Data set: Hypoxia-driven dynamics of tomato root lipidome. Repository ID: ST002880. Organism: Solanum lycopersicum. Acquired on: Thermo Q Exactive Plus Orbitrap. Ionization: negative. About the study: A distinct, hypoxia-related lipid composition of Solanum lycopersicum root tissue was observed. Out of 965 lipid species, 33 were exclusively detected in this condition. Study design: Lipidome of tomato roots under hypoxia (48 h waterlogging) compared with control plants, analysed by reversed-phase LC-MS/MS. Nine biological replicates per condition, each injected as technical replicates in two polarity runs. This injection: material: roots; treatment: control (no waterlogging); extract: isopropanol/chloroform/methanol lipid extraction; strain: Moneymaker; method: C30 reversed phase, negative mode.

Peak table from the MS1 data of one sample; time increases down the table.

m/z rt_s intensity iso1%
224.8799 1501 6.7e5 -
190.8876 1501 6.4e5 -
258.9008 1501 5.1e5 -
162.8924 1501 4.8e5 -
187.8880 1501 4.1e5 -
101.9323 1501 3.8e5 -
100.9245 1501 3.7e5 -
159.8929 1501 3.6e5 -
959.7317 1501 2.9e5 54
145.9301 1501 2.3e5 -
161.8930 1501 1.9e5 -
170.8324 1501 1.8e5 -
112.9801 1501 1.6e5 -
334.8548 1501 1.6e5 -
168.8353 1501 1.2e5 -
176.9124 1501 1.2e5 -
190.8797 1501 1.1e5 -
102.9305 1501 1.0e5 -
326.0625 1501 1.0e5 -
128.9273 1501 9.0e4 -
160.9901 1501 9.0e4 -
644.1805 1501 8.6e4 51
161.8886 1501 8.4e4 -
899.6977 1501 8.4e4 -
192.8779 1501 8.2e4 -
115.9151 1501 7.9e4 -
246.8523 1501 7.8e4 -
160.9174 1503 2.9e5 -
200.8582 1503 2.9e5 -
192.8897 1503 2.8e5 -
336.8557 1503 2.3e5 17
196.8783 1503 1.9e5 -
131.9144 1503 1.9e5 -
193.8787 1503 1.6e5 -
333.8560 1503 1.5e5 -
214.8459 1503 1.4e5 -
330.8570 1503 1.3e5 -
335.8560 1503 1.3e5 -
797.6452 1503 1.2e5 -
259.9007 1503 1.2e5 -
112.9977 1503 1.1e5 -
150.8885 1503 1.1e5 -
198.8803 1503 1.1e5 -
172.8292 1503 1.0e5 -
299.9192 1503 9.6e4 -
195.8789 1503 8.5e4 -
212.8491 1505 4.7e5 -
929.7124 1505 4.6e5 67
206.8503 1505 2.7e5 -
210.8485 1505 2.6e5 -
209.8493 1505 2.5e5 -
208.8483 1505 2.1e5 -
214.8511 1505 1.6e5 -
740.6777 1505 1.6e5 -
211.8501 1505 1.3e5 -
180.8585 1505 1.2e5 -
177.8591 1505 1.1e5 -
178.8581 1505 9.8e4 -
174.8601 1505 7.8e4 -
136.8904 1506 5.8e5 -
216.8533 1506 3.2e5 -
135.8936 1506 2.3e5 -
195.9915 1506 1.0e5 -
132.8990 1506 9.8e4 -
721.4636 1508 2.9e5 88
696.6517 1508 1.7e5 46
127.0387 1508 8.1e4 -
752.6776 1510 4.2e5 51
724.6468 1514 7.7e4 -
859.6671 1516 8.1e5 57
239.0595 1516 1.4e5 -
881.6229 1516 8.9e4 -
165.0399 1516 8.2e4 -
101.9227 1518 1.2e5 -
611.4982 1518 8.5e4 44
106.9171 1518 8.2e4 -
113.9249 1519 6.1e5 -
808.6648 1519 3.8e5 47
213.9102 1519 3.0e5 -
161.8930 1519 2.7e5 -
164.8945 1519 2.6e5 -
130.9277 1519 2.3e5 -
176.9124 1519 1.7e5 -
148.9177 1519 1.6e5 -
287.8662 1519 1.4e5 -
134.9206 1519 1.4e5 -
187.8880 1521 5.5e5 -
133.9224 1521 5.4e5 -
114.9327 1521 5.0e5 -
100.9245 1521 4.1e5 -
160.9174 1521 4.0e5 -
101.9323 1521 3.9e5 -
117.9178 1521 3.5e5 -
146.8974 1521 1.3e5 -
162.8875 1521 1.1e5 -
770.6877 1521 8.7e4 -
199.8505 1521 8.1e4 -
251.8853 1521 8.1e4 -
161.8846 1521 8.0e4 -
188.8870 1523 6.2e5 -
